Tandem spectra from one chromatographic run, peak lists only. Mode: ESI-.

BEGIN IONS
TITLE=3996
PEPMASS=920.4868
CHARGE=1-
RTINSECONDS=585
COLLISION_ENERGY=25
88.1019 8
112.9843 47
122.8439 8
190.0730 7
253.2177 12
255.2330 40
281.2483 100
410.8929 8
450.5053 9
487.5664 8
590.1235 9
716.5247 79
784.4995 16
END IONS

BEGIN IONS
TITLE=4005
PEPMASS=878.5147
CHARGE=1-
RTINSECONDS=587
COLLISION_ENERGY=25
92.9261 5
164.0604 5
281.2484 100
283.2652 9
546.2794 7
554.8093 6
742.5390 47
810.5203 28
END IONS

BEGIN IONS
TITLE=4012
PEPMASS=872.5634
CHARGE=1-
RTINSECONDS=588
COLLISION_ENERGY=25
112.9844 100
281.2491 7
481.1096 3
562.2476 3
654.3602 3
668.7152 3
END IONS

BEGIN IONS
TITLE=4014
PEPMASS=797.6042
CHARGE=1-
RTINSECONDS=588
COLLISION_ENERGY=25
87.9354 3
105.0663 3
214.0976 3
241.2172 31
281.2488 4
288.2927 100
453.8329 3
466.2942 5
518.9747 4
737.5804 33
END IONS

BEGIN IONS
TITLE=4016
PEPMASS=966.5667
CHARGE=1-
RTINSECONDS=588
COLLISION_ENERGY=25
112.9843 100
169.7910 4
180.9715 6
207.1208 3
464.9716 3
483.8432 3
533.1404 4
732.7665 4
906.1469 4
END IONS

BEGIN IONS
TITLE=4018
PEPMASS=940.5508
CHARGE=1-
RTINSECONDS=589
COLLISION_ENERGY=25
112.9844 100
147.0836 5
180.9725 8
310.1483 5
445.5226 5
562.2458 9
872.4962 11
END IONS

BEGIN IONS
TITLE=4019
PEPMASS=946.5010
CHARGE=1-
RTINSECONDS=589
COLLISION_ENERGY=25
112.9847 37
187.0528 7
211.8568 6
237.2305 6
281.2483 100
301.2697 7
478.2929 10
742.5381 59
810.5247 22
END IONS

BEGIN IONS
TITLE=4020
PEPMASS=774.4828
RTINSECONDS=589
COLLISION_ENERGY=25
97.0206 13
189.7886 14
253.2163 23
255.2334 28
281.2487 100
283.2650 15
329.2453 14
444.9785 11
516.5392 12
581.1064 38
665.3685 12
716.5237 38
728.9988 11
752.0637 12
774.4823 37
END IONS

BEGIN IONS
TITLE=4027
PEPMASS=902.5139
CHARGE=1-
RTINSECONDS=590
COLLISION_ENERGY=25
88.0762 4
112.9844 7
160.9024 3
259.2436 4
283.2645 33
303.2334 100
346.2971 4
480.3075 8
766.5401 56
802.8237 5
832.4741 5
834.5337 5
END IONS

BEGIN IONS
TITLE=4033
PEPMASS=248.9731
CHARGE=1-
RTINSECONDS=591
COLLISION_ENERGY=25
112.9843 1
248.9731 100
END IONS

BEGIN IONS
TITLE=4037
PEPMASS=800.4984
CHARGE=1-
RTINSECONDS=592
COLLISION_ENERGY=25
94.9166 2
111.0749 2
142.1594 2
180.0241 2
281.2484 100
339.2071 4
369.3848 3
373.7745 3
478.3000 3
742.5372 21
795.6108 3
800.4965 15
END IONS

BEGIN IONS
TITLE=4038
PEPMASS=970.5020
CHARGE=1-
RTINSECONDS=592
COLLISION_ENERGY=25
112.9841 54
202.2140 14
283.2645 20
303.2334 100
538.2176 13
766.5369 67
END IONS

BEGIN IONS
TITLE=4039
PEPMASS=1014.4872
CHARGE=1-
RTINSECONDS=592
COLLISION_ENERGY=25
87.9501 9
112.9841 66
210.2685 9
281.2484 100
558.2814 10
641.0629 13
742.5411 71
805.0614 10
810.5158 18
978.7385 11
1007.0353 11
END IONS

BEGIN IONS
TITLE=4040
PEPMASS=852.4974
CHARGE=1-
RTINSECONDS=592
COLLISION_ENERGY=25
92.9560 14
226.0154 14
253.2170 33
255.2331 41
281.2484 100
283.2633 20
303.2349 25
616.4299 16
716.5255 92
END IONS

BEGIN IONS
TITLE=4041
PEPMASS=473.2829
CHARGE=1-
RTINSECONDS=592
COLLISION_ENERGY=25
115.9193 5
117.0286 5
143.1206 5
191.0330 5
241.0112 5
281.2627 5
326.1691 4
375.0200 5
418.7350 5
473.2819 100
END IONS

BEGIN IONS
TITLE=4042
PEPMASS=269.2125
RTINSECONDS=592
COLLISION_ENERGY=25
97.4800 7
97.6042 7
126.6896 8
269.2122 100
END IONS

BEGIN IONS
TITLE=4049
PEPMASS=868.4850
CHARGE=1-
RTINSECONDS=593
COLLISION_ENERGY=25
102.9550 21
281.2487 100
409.3083 7
607.6336 7
742.5411 33
800.4960 40
END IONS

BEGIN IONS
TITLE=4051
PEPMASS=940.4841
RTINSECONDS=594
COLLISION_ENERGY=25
96.9466 7
112.9844 100
152.0125 7
174.9555 34
264.8580 8
281.2489 17
298.0013 12
562.2452 22
872.4958 64
END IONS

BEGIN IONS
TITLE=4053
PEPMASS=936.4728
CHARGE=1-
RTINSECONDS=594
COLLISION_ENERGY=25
102.9556 70
112.9844 14
281.2499 100
352.8399 14
417.2910 12
428.4052 14
581.0768 16
581.1583 41
742.5383 23
800.5021 20
END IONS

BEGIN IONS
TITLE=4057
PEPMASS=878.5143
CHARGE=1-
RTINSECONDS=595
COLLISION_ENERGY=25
112.9843 6
281.2486 100
478.2926 4
742.5394 41
810.5267 6
END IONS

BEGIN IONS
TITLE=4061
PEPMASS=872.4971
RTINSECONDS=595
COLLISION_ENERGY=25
112.9844 100
114.1007 4
194.9338 4
281.2488 13
411.2069 7
562.2466 13
829.0636 5
872.4951 29
END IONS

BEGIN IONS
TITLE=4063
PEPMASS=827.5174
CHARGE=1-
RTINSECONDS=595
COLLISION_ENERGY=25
281.2489 100
495.2032 10
676.0400 12
742.5362 20
827.5137 19
END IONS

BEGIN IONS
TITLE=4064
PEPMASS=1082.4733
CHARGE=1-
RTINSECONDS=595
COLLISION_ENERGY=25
93.1199 15
112.9845 100
154.1130 14
281.2480 62
473.3997 18
581.0812 35
581.1682 34
699.2031 17
742.5403 37
810.5195 28
END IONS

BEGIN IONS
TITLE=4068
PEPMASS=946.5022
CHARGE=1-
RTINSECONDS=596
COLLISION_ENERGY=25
112.9845 33
155.0660 4
281.2487 100
281.2802 5
288.0285 3
453.6823 3
460.2828 4
478.2949 7
742.5394 56
810.5222 12
END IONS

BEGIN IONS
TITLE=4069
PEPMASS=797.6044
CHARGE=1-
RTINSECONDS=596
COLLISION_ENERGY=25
81.9548 4
111.9697 5
241.2167 35
288.2927 100
332.1556 4
421.1600 4
466.2937 5
737.5834 27
END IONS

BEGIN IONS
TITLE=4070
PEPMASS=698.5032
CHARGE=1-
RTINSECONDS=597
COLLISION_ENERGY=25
100.9323 44
115.9195 100
158.9745 89
271.7464 7
279.2333 13
464.5257 8
583.5410 7
621.0661 9
END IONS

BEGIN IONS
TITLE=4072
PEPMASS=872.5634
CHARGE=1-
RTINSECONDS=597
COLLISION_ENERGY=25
105.9600 5
112.9843 100
281.2484 11
298.0012 6
508.3553 5
562.2487 12
623.4105 5
END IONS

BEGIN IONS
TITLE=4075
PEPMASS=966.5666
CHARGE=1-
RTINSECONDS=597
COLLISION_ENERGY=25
100.0885 5
112.9844 100
169.8701 4
180.9720 5
296.6953 4
376.3931 4
581.1598 6
912.0623 4
END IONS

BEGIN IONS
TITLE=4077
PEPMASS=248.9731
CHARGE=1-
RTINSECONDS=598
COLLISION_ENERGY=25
112.9843 1
248.9731 100
END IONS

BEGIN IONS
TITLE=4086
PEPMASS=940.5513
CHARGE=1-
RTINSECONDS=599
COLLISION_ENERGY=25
84.0530 6
112.9844 100
120.9916 7
174.9548 8
202.9074 6
281.2495 8
555.8748 6
562.2465 9
581.0446 13
581.1343 12
649.0109 6
872.4957 15
END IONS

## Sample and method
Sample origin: Homo sapiens
Mass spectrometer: Thermo Q Exactive Orbitrap
Sample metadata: blank injection
Study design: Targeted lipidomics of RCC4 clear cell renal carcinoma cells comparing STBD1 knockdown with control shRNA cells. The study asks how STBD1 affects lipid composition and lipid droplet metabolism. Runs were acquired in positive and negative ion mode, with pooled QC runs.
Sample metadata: strain: RCC4; material: renal cancer cells; method: negative ion mode; genotype: control shRNA (shNC); extract: methanol-chloroform lipid extraction; medium: DMEM with 10% fetal bovine serum
Title: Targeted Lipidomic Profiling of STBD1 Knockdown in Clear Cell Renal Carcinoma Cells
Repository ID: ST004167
